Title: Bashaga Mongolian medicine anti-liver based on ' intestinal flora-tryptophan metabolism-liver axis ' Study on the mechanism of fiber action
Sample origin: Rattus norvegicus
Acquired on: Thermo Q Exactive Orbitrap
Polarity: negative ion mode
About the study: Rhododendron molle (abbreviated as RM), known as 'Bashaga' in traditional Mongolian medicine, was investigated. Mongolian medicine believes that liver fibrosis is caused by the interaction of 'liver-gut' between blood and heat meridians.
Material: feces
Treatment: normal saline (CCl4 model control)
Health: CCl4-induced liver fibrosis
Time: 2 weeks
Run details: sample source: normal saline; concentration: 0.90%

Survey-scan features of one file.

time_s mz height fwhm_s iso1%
753 248.8934 3.4e5 62 -
753 824.7432 1.9e5 34 -
753 163.9109 1.4e5 32 -
753 626.7937 1.3e5 28 -
753 909.7209 1.1e5 28 -
753 115.8860 1.0e5 26 -
753 177.9076 9.2e4 15 -
753 907.6770 7.3e4 17 -
753 189.9343 3.2e4 21 -
753 240.9018 3.0e4 8 -
753 166.9342 3.0e4 45 -
753 266.9847 2.3e4 15 -
755 165.9340 4.2e5 36 -
755 118.9256 2.1e5 11 -
755 724.8179 9.3e4 45 -
755 236.8514 2.8e4 34 -
757 162.9128 4.9e5 38 -
757 554.8635 1.6e5 92 -
757 315.8786 1.2e5 26 -
757 115.9523 9.6e4 34 -
757 200.9541 6.2e4 15 -
757 663.7230 6.0e4 11 -
757 482.8392 5.5e4 19 -
757 193.9340 4.8e4 15 -
757 796.7476 2.7e4 23 -
757 505.2999 2.4e4 36 -
759 261.8388 2.0e5 26 24
759 159.9182 1.8e5 38 -
759 511.2734 1.1e5 13 -
762 739.7661 2.3e5 32 -
762 200.8855 1.4e5 17 -
762 598.9172 8.9e4 11 -
762 100.9347 7.3e4 13 -
762 722.7756 7.1e4 17 -
762 228.8535 6.8e4 19 -
762 578.7455 6.8e4 15 -
762 822.7002 6.4e4 24 -
762 568.7690 4.9e4 17 -
762 994.6976 4.5e4 21 -
762 241.8488 2.2e4 17 -
764 482.7912 2.3e5 26 -
764 299.7763 1.3e5 19 20
764 737.7232 1.2e5 26 -
764 144.9164 8.9e4 23 -
764 382.9428 7.8e4 68 -
764 329.8264 5.2e4 13 -
764 448.8380 5.2e4 15 -
764 500.8079 4.9e4 21 -
764 603.4633 4.0e4 17 -
766 253.7937 9.2e4 21 -
766 199.8639 9.2e4 19 -
766 484.3184 9.1e4 17 -
766 534.9232 2.5e4 15 -
766 116.8936 2.2e4 28 -
766 399.8130 1.9e4 19 -
768 235.8196 2.7e5 28 -
768 399.7015 9.5e4 13 -
768 283.7815 6.9e4 6 -
768 220.8218 5.5e4 17 -
768 315.7712 2.9e4 17 -
768 162.9095 2.3e4 21 -
770 236.8167 4.2e5 30 -
772 224.8391 6.8e4 13 -
